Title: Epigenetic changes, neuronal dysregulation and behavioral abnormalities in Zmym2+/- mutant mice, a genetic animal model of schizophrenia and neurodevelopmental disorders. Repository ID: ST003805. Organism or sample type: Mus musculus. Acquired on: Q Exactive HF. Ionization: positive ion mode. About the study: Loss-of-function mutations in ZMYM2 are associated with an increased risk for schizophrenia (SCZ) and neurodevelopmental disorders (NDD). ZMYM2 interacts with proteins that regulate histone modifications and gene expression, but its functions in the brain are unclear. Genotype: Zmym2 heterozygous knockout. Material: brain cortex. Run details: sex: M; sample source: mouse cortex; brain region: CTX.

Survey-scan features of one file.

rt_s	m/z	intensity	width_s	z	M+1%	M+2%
41	125.071	4.7e5	1	-	-	-
42	116.107	3.3e5	2	-	-	-
42	125.071	4.9e5	2	-	-	-
44	171.186	4.0e5	9	1	11	-
44	116.107	3.5e5	4	-	-	-
44	102.128	9.3e5	2	-	-	-
44	173.201	6.8e5	23	-	-	-
44	100.076	1.9e6	2	-	-	-
44	100.112	6.1e5	8	-	-	-
46	125.071	5.0e5	4	-	-	-
46	100.076	2.0e6	3	-	-	-
47	116.107	3.3e5	1	-	-	-
48	100.076	1.8e6	2	-	-	-
48	116.107	3.2e5	2	-	-	-
48	125.071	5.3e5	2	-	-	-
49	195.088	2.8e5	10	-	-	-
49	123.092	3.6e5	12	-	-	-
49	116.107	2.9e5	3	-	-	-
49	125.091	2.9e5	1	-	-	-
51	125.071	5.2e5	2	-	-	-
51	195.088	2.9e5	4	-	-	-
51	102.128	8.0e5	2	-	-	-
51	145.170	7.3e5	2	-	-	-
51	171.186	3.1e5	2	-	-	-
52	100.076	2.0e6	2	-	-	-
52	145.170	7.3e5	3	-	-	-
53	102.128	7.2e5	5	-	-	-
53	125.071	5.2e5	2	-	-	-
53	171.186	3.1e5	3	-	-	-
53	166.098	5.0e5	14	-	-	-
55	166.098	4.9e5	4	-	-	-
55	116.107	2.5e5	3	-	-	-
55	195.088	2.8e5	1	-	-	-
56	100.076	2.0e6	2	-	-	-
56	100.076	1.9e6	3	-	-	-
57	125.071	5.5e5	5	-	-	-
57	116.107	2.5e5	2	-	-	-
57	195.088	2.9e5	6	-	-	-
57	145.170	7.3e5	3	-	-	-
57	102.128	6.7e5	1	-	-	-
57	296.046	5.2e5	21	-	-	-
58	125.091	3.0e5	1	-	-	-
58	171.186	2.6e5	3	-	-	-
60	166.098	5.4e5	6	-	-	-
60	100.076	1.9e6	2	-	-	-
60	145.170	7.7e5	2	-	-	-
60	125.071	5.5e5	2	-	-	-
60	116.107	2.5e5	2	-	-	-
60	100.112	5.5e5	23	-	-	-
61	100.076	2.0e6	3	-	-	-
61	102.128	6.6e5	4	-	-	-
61	171.186	2.7e5	4	-	-	-
62	123.092	3.9e5	6	1	6	-
63	145.170	8.1e5	3	-	-	-
63	125.091	3.4e5	6	-	-	-
64	100.076	1.9e6	1	-	-	-
64	158.027	2.7e5	19	-	-	-
64	114.067	5.4e5	2	-	-	-
64	171.186	2.6e5	12	-	-	-
65	145.170	7.4e5	1	-	-	-
65	75.100	3.6e5	11	-	-	-
66	760.629	3.4e5	5	1	44	13
66	313.274	3.1e5	6	1	21	-
66	75.100	3.1e5	2	-	-	-
67	145.170	7.8e5	2	-	-	-
67	102.128	5.5e5	1	-	-	-
67	198.185	1.4e6	4	-	-	-
68	102.128	5.6e5	6	-	-	-
68	198.186	1.5e6	2	1	13	-
68	125.071	5.1e5	5	-	-	-
68	401.304	3.1e5	5	1	21	4
69	100.076	2.0e6	1	-	-	-
69	196.170	9.0e5	2	-	-	-
69	114.067	4.6e5	5	-	-	-
69	125.091	3.1e5	1	1	4	-
70	445.331	7.3e5	5	-	-	-
70	357.278	7.3e5	5	1	17	-
70	459.346	3.0e5	5	1	24	5
70	320.316	2.8e5	5	1	18	-
70	145.170	7.2e5	1	-	-	-
71	125.071	4.8e5	2	-	-	-
71	173.201	3.1e5	2	-	-	-
71	166.098	5.3e5	8	-	-	-
71	100.112	4.6e5	9	-	-	-
72	100.076	2.0e6	3	-	-	-
72	125.091	3.6e5	1	-	-	-
72	195.088	3.2e5	12	-	-	-
72	198.186	1.5e6	4	-	-	-
72	196.170	9.4e5	4	-	-	-
72	406.389	2.5e5	5	1	29	-
73	517.389	6.6e5	6	-	-	-
73	531.404	5.2e5	5	-	-	-
73	458.315	2.7e5	5	-	-	-
73	123.092	4.4e5	9	1	8	-
74	489.357	2.2e6	6	1	26	4
74	100.076	2.0e6	2	-	-	-
74	364.342	1.7e6	5	-	-	-
74	503.373	7.4e5	6	1	25	5
74	444.299	6.7e5	6	-	-	-
74	378.358	5.7e5	5	1	24	3
74	392.373	4.0e5	5	1	25	-
74	336.311	4.0e5	6	1	20	-
74	416.268	3.8e5	6	1	20	6
75	365.345	3.4e5	6	-	-	-
76	166.098	6.0e5	2	-	-	-
76	102.128	2.9e5	11	-	-	-
77	100.076	2.1e6	2	-	-	-
77	125.071	5.6e5	4	-	-	-
77	123.092	4.3e5	4	1	9	94
77	450.415	3.0e5	4	1	26	5
78	561.414	4.7e5	4	1	30	5
78	436.400	3.9e5	4	1	27	-
78	575.430	3.7e5	4	1	31	5
78	198.185	1.6e6	6	1	14	1
78	196.170	9.5e5	6	-	-	-
78	125.071	6.1e5	2	-	-	-
78	547.399	3.8e5	5	1	26	-
78	502.341	3.0e5	5	1	27	5
79	74.097	2.7e6	3	-	-	-
79	166.098	6.8e5	3	-	-	-
79	422.384	4.0e5	5	1	28	4
79	488.325	9.3e5	5	1	24	-
79	408.368	1.5e6	5	1	24	-
80	533.384	1.5e6	5	1	26	4
80	460.294	4.6e5	5	1	22	5
80	380.337	2.8e5	5	1	20	-
81	125.071	7.1e5	2	-	-	-
81	100.112	3.2e5	6	-	-	-
81	100.076	2.0e6	1	-	-	-
81	166.098	7.4e5	3	-	-	-
83	140.107	2.5e5	12	-	-	-
83	145.170	4.3e5	2	-	-	-
83	166.098	7.7e5	2	-	-	-
83	125.071	7.5e5	2	-	-	-
83	100.076	2.3e6	5	-	-	-
84	74.097	1.8e6	4	-	-	-
86	158.027	2.7e5	11	-	-	-
86	532.352	2.6e5	3	1	26	5
86	166.098	8.0e5	4	1	9	-
86	123.092	5.2e5	15	1	7	91
86	452.395	4.7e5	2	1	24	4
88	195.088	4.0e5	14	-	-	-
88	74.097	1.3e6	4	-	-	-
88	125.071	8.1e5	5	-	-	-
88	100.076	2.3e6	2	-	-	-
88	166.098	7.9e5	3	-	-	-
88	145.170	3.6e5	3	-	-	-
89	196.170	1.1e6	11	-	-	-
89	198.185	1.8e6	11	-	-	-
90	100.076	2.2e6	3	-	-	-
90	126.092	2.9e5	15	-	-	-
91	145.170	3.0e5	13	-	-	-
91	424.363	4.6e5	2	1	24	3
91	452.395	3.8e5	3	1	29	4
92	504.321	5.4e5	2	1	22	4
92	125.091	4.2e5	2	-	-	-
92	792.707	2.5e5	4	1	55	-
92	780.708	2.5e5	4	1	52	-
92	794.723	3.1e5	4	1	50	21
93	74.097	7.5e5	11	-	-	-
93	198.185	1.7e6	2	-	-	-
93	196.170	1.0e6	3	-	-	-
94	197.081	2.8e6	2	1	12	1
94	795.628	9.5e5	5	1	61	19
94	369.352	2.9e5	7	1	26	-
94	399.253	2.5e5	5	1	25	-
95	197.081	2.8e6	3	1	12	1
95	109.101	2.7e5	7	-	-	-
95	684.203	5.4e5	4	1	60	40
97	610.184	1.2e6	4	1	49	31
97	708.512	7.8e5	5	1	50	12
97	658.541	7.4e5	5	1	47	-
97	634.541	7.3e5	4	1	42	6
97	660.557	6.9e5	4	1	46	-
97	341.305	4.7e5	4	1	19	-
97	532.440	4.0e5	4	1	30	-
97	686.572	3.6e5	4	1	56	-
97	313.274	2.5e5	5	1	22	-
97	536.166	1.4e6	4	1	39	26
97	615.368	2.9e5	4	1	37	9
98	196.170	9.8e5	1	-	-	-
99	100.076	1.9e6	10	-	-	-
99	196.170	1.0e6	1	-	-	-
99	496.421	4.2e5	3	1	33	-
99	682.363	3.2e5	3	1	41	-
99	508.546	2.7e5	4	1	38	-
99	198.186	1.6e6	6	-	-	-
99	654.332	1.6e6	4	1	35	-
99	468.390	1.0e6	3	1	22	4
99	637.305	5.4e5	4	1	39	9
99	548.347	4.9e5	3	1	26	-
99	123.092	3.5e5	12	-	-	-
100	196.170	1.0e6	1	-	-	-
100	391.284	3.3e5	4	1	24	-
101	198.186	1.7e6	3	-	-	-
101	403.233	4.4e5	3	1	20	-
101	550.557	3.6e5	4	1	46	-
101	429.373	9.5e5	3	-	-	-
101	430.381	6.0e5	3	1	33	6
101	425.378	3.5e5	6	1	32	-
101	166.098	5.2e5	12	-	-	-
102	284.295	4.0e5	4	1	19	-
102	125.071	4.9e5	8	1	6	-
102	196.170	1.0e6	2	-	-	-
102	361.222	2.6e5	4	1	20	-
102	114.067	5.4e5	31	-	-	-
103	149.024	3.2e5	4	-	-	-
103	256.264	3.7e5	4	1	18	-
103	163.076	6.3e5	2	1	10	-
103	508.400	5.1e5	4	1	30	-
103	343.154	2.9e5	2	1	20	-
103	279.159	2.7e5	2	1	16	-
104	295.227	8.7e5	2	1	17	-
104	531.409	5.6e5	2	1	31	5
104	223.989	7.7e5	1	-	-	-
104	612.556	2.5e5	7	1	42	-
104	341.305	4.6e5	6	-	-	-
104	313.274	4.4e5	6	-	-	-
105	133.101	3.0e5	1	-	-	-
105	118.065	2.8e5	15	-	-	-
105	395.367	3.9e5	4	1	34	-
106	135.117	6.7e5	1	-	-	-
106	147.117	5.8e5	1	-	-	-
106	92.336	1.3e6	2	-	-	-
106	161.133	1.3e6	1	1	18	-
106	114.067	4.9e5	8	-	-	-
106	624.502	2.7e5	2	1	59	-
106	381.352	2.7e5	5	1	30	-
107	92.336	2.1e6	4	-	-	-
107	92.337	1.9e6	5	-	-	-
107	175.148	1.4e6	4	1	16	-
107	243.211	1.4e6	5	-	-	-
107	135.117	1.3e6	4	-	-	-
107	91.054	1.3e6	3	-	-	-
107	147.117	1.2e6	3	1	16	-
107	95.086	8.7e5	5	1	9	-
107	121.102	8.3e5	4	-	-	-
107	109.101	8.0e5	4	1	10	-
107	219.211	7.8e5	4	-	-	-
107	149.133	7.8e5	4	1	13	-
107	257.227	7.6e5	5	-	-	-
107	203.180	7.3e5	5	1	16	-
107	81.070	7.3e5	5	1	9	-
107	105.070	6.3e5	3	1	11	-
107	92.587	6.3e5	4	-	-	-
107	189.164	6.1e5	5	-	-	-
107	118.065	5.9e5	5	-	-	-
107	205.195	5.5e5	4	1	13	-
107	92.588	5.3e5	3	-	-	-
107	313.289	5.1e5	4	1	18	-
107	217.195	4.8e5	4	1	17	-
107	119.086	4.5e5	5	-	-	-
107	107.086	4.4e5	2	-	-	-
107	285.258	4.4e5	4	-	-	-
107	383.367	4.2e5	5	1	32	-
107	233.227	3.9e5	5	1	26	-
107	123.117	3.7e5	5	-	-	-
107	93.070	3.3e5	3	-	-	-
107	165.164	3.1e5	3	-	-	-
107	247.242	3.0e5	5	-	-	-
107	215.180	2.5e5	5	-	-	-
107	161.133	1.9e6	2	1	12	-
107	229.195	3.6e5	5	1	23	-
108	337.201	1.7e6	4	1	21	-
108	370.369	5.2e5	4	1	14	-
108	171.102	4.7e5	4	1	10	-
108	370.344	4.6e5	5	-	-	-
108	107.086	4.1e5	2	-	-	-
108	163.148	3.2e5	4	-	-	-
108	244.214	3.2e5	4	-	-	-
108	193.195	2.6e5	4	1	24	-
108	410.378	2.5e5	4	-	-	-
108	149.096	6.3e5	3	1	14	-
108	133.101	1.9e6	4	1	9	-
108	369.363	1.1e6	4	-	-	-
108	189.112	1.1e6	4	1	11	-
108	277.128	5.6e5	7	1	16	-
108	92.588	4.5e5	2	-	-	-
108	411.326	4.0e5	2	-	-	-
108	259.242	3.9e5	5	1	25	-
108	339.289	3.7e5	6	-	-	-
108	273.258	3.7e5	5	-	-	-
108	365.320	3.0e5	3	1	30	-
108	369.326	2.9e5	2	-	-	-
108	245.227	2.6e5	4	-	-	-
108	161.133	1.6e6	2	-	-	-
108	507.272	6.9e5	4	1	30	-
108	182.962	2.7e5	7	-	-	-
109	379.284	2.7e5	2	1	31	-
109	383.331	2.1e6	5	1	29	8
109	381.315	2.1e6	5	1	32	-
109	223.989	1.3e6	5	-	-	-
109	250.988	4.6e5	4	-	-	-
109	523.246	2.9e5	5	1	32	-
110	149.096	4.5e5	3	-	-	-
110	109.101	4.6e5	1	-	-	-
110	648.630	3.0e6	3	1	46	8
110	646.614	1.7e6	3	1	51	-
110	630.619	7.6e5	3	1	40	-
110	628.603	3.8e5	3	1	42	-
110	283.242	2.6e5	2	-	-	-
111	255.211	3.0e5	2	1	21	-
111	620.598	8.5e5	3	1	47	6
111	100.076	1.6e6	6	-	-	-
111	401.342	4.3e5	3	1	28	-
111	267.172	9.3e5	3	1	17	-
111	574.556	9.0e5	2	1	38	8
111	594.584	4.5e5	2	1	43	8
112	205.144	3.5e5	6	1	11	-
113	141.132	7.1e5	3	-	-	-
113	141.134	5.3e5	3	-	-	-
113	562.519	3.0e5	4	1	42	-
113	141.383	2.9e5	3	-	-	-
114	538.520	2.3e6	3	1	44	8
114	520.510	7.6e5	3	1	41	9
114	518.494	4.5e5	3	1	35	-
114	536.505	1.3e6	3	1	35	-
114	586.517	5.0e5	4	1	39	-
114	399.251	1.5e6	3	1	23	-
115	556.443	2.8e5	2	1	44	-
115	163.148	5.3e5	1	-	-	-
115	81.070	2.9e5	1	-	-	-
115	510.489	2.6e5	3	1	36	-
115	366.373	5.0e5	3	1	24	-
115	340.357	3.4e5	3	1	28	-
115	133.101	3.3e5	1	-	-	-
115	321.315	2.6e5	3	-	-	-
115	675.676	1.9e6	3	1	49	10
115	256.227	7.1e5	5	1	20	-
115	272.222	5.8e5	5	1	17	-
115	91.054	3.7e5	2	-	-	-
115	84.584	3.7e5	3	-	-	-
115	84.585	2.8e5	3	-	-	-
115	339.340	2.8e5	3	-	-	-
116	245.194	2.4e6	2	-	-	-
116	175.148	6.6e5	1	-	-	-
116	114.067	4.7e5	3	-	-	-
116	173.133	2.5e6	2	-	-	-
116	210.157	8.7e5	4	1	6	-
116	771.645	5.7e5	3	-	-	-
116	387.193	5.3e5	3	1	25	-
116	723.661	4.5e5	3	1	59	-
116	95.086	1.1e6	2	1	7	4
116	285.217	5.6e5	4	1	17	12
117	209.178	2.5e6	3	1	14	-
117	254.212	1.5e6	4	-	-	-
117	192.151	8.8e5	4	1	13	-
117	170.154	8.3e5	4	1	14	-
117	175.148	6.9e5	3	-	-	-
117	81.070	6.4e5	4	-	-	-
117	114.092	4.9e5	7	-	-	-
117	126.092	4.4e5	7	-	-	-
117	199.193	4.3e5	4	1	15	-
117	267.207	3.1e5	3	-	-	-
117	93.070	3.0e5	7	-	-	-
117	121.102	2.9e5	5	-	-	-
117	123.117	2.8e5	4	-	-	-
117	240.196	2.6e5	4	-	-	-
117	210.185	2.5e5	4	-	-	-
117	431.384	2.2e6	4	1	20	-
117	163.148	1.5e6	3	1	12	-
117	193.159	1.3e6	4	1	13	-
117	211.170	1.2e6	3	-	-	-
117	181.159	1.0e6	4	1	14	-
117	227.164	9.2e5	4	-	-	-
117	408.308	6.1e5	3	-	-	-
117	368.316	5.0e5	8	1	22	-
117	128.107	4.7e5	4	-	-	-
117	133.101	4.3e5	5	-	-	-
117	242.175	4.3e5	4	1	18	-
117	107.086	4.2e5	7	-	-	-
117	174.136	4.1e5	4	-	-	-
117	149.133	3.9e5	4	1	17	-
117	131.086	3.4e5	4	-	-	-
117	224.165	2.8e5	4	-	-	-
117	311.314	2.8e5	3	-	-	-
117	97.065	2.8e5	5	-	-	-
117	266.212	2.7e5	3	-	-	-
117	147.117	2.7e5	4	-	-	-
117	227.188	3.3e5	3	-	-	-
118	317.211	1.3e6	3	1	22	-
118	352.248	6.4e5	3	1	26	-
118	478.198	5.8e5	3	1	25	-
118	135.117	2.9e5	5	-	-	-
118	335.222	2.2e6	3	1	23	-
118	310.310	1.3e6	3	-	-	-
118	299.201	3.4e5	3	1	24	-
118	334.310	2.9e5	4	-	-	-
118	226.174	2.6e5	2	-	-	-
119	269.129	3.8e5	3	1	19	-
119	200.165	2.0e6	3	1	10	-
119	282.279	1.4e6	3	1	16	-
119	196.170	1.2e6	28	-	-	-
119	216.160	7.6e5	3	-	-	-
119	398.290	4.2e5	3	-	-	-
119	758.614	4.2e5	3	-	-	-
119	192.139	2.8e5	3	-	-	-
119	401.342	2.7e5	2	1	27	-
119	198.149	1.5e6	3	1	10	-
119	583.256	7.1e5	5	1	34	8
